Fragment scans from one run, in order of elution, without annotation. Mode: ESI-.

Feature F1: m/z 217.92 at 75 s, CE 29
strong (>30%): 120.73

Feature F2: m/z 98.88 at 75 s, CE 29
strong (>30%): 98.65
weak (<5%): 54.74

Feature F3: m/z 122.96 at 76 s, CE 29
strong (>30%): 122.73
medium (5-30%): 59.53 77.62 103.79 104.81
weak (<5%): 58.71 94.94 101.92

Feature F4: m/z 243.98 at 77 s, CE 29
strong (>30%): 95.69 117.95 164.01 225.89
medium (5-30%): 119.00 161.95 164.94 197.98 226.89
weak (<5%): 79.67 80.63 96.69 181.89 230.09

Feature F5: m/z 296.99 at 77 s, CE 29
strong (>30%): 134.91 160.96 178.85
medium (5-30%): 88.71 100.91 112.81 118.83 130.93 142.97
weak (<5%): 124.87 148.97 252.96 280.87 282.02

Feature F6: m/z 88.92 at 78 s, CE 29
strong (>30%): 88.80
weak (<5%): 58.91 71.04

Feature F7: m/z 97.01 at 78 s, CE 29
strong (>30%): 96.82
weak (<5%): 52.68

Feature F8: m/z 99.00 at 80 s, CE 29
strong (>30%): 98.69
medium (5-30%): 54.68

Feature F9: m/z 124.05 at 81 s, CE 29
strong (>30%): 61.71 79.68 123.87
medium (5-30%): 78.93 91.83 92.97 104.13 104.90
weak (<5%): 96.85 105.84

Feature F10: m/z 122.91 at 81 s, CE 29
strong (>30%): 122.90
medium (5-30%): 77.76 103.86 104.82
weak (<5%): 50.68 58.68 92.94

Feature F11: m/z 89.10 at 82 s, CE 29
strong (>30%): 88.69
medium (5-30%): 87.68

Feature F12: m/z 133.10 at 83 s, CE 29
strong (>30%): 132.90

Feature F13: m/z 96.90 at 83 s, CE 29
strong (>30%): 96.67
weak (<5%): 52.70

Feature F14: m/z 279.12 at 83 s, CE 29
strong (>30%): 242.96
medium (5-30%): 110.82 244.02
weak (<5%): 178.91 261.18

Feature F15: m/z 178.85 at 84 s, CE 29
strong (>30%): 132.84 134.91 142.92 160.86
medium (5-30%): 88.75 106.58 112.78 118.89 130.77 134.20 148.77
weak (<5%): 86.72 100.90 125.03

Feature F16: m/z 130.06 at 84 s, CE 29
strong (>30%): 129.83
weak (<5%): 84.89

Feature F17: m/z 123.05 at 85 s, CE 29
strong (>30%): 122.88
medium (5-30%): 78.94 94.02 103.15
weak (<5%): 59.60 61.84 77.77 79.62 103.85 104.83

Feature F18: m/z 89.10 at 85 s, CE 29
strong (>30%): 88.75
medium (5-30%): 87.87

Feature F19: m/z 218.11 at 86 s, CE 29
strong (>30%): 87.80
medium (5-30%): 145.83

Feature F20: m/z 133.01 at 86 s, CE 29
strong (>30%): 132.89
weak (<5%): 114.99

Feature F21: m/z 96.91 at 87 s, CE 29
strong (>30%): 96.69
weak (<5%): 52.75

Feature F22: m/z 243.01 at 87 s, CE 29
strong (>30%): 162.87 170.88
medium (5-30%): 96.80 171.88
weak (<5%): 110.91 164.03 199.92

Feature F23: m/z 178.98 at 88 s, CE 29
strong (>30%): 134.62 142.96 160.85
medium (5-30%): 86.77 88.73 112.94 118.80 130.96 132.96 148.83
weak (<5%): 100.90 106.71 116.93 158.86

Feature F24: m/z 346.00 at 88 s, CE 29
strong (>30%): 210.88
weak (<5%): 211.80 328.13

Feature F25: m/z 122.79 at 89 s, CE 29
strong (>30%): 122.84
medium (5-30%): 103.83 104.84
weak (<5%): 58.62 59.95 76.88 78.03 86.93 93.94 100.90 101.98

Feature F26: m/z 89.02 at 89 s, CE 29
strong (>30%): 88.72
weak (<5%): 86.12

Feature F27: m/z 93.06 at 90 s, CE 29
strong (>30%): 92.80
weak (<5%): 62.90 71.89 72.74

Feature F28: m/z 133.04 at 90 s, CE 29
strong (>30%): 132.96
weak (<5%): 114.99

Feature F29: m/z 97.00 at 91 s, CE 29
strong (>30%): 96.66
weak (<5%): 52.67 78.91

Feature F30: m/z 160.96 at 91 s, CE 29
strong (>30%): 116.74 130.96
medium (5-30%): 58.78 72.81 88.89 96.81 100.78 112.72 114.91 132.97 142.68 160.99
weak (<5%): 84.87 98.86

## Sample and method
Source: Nicotiana tabacum
This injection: material: leaf; method: LC-MS negative ion mode, Thermo LTQ; strain: White Burley
Data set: M-CMV infected Nicotiana tabacum
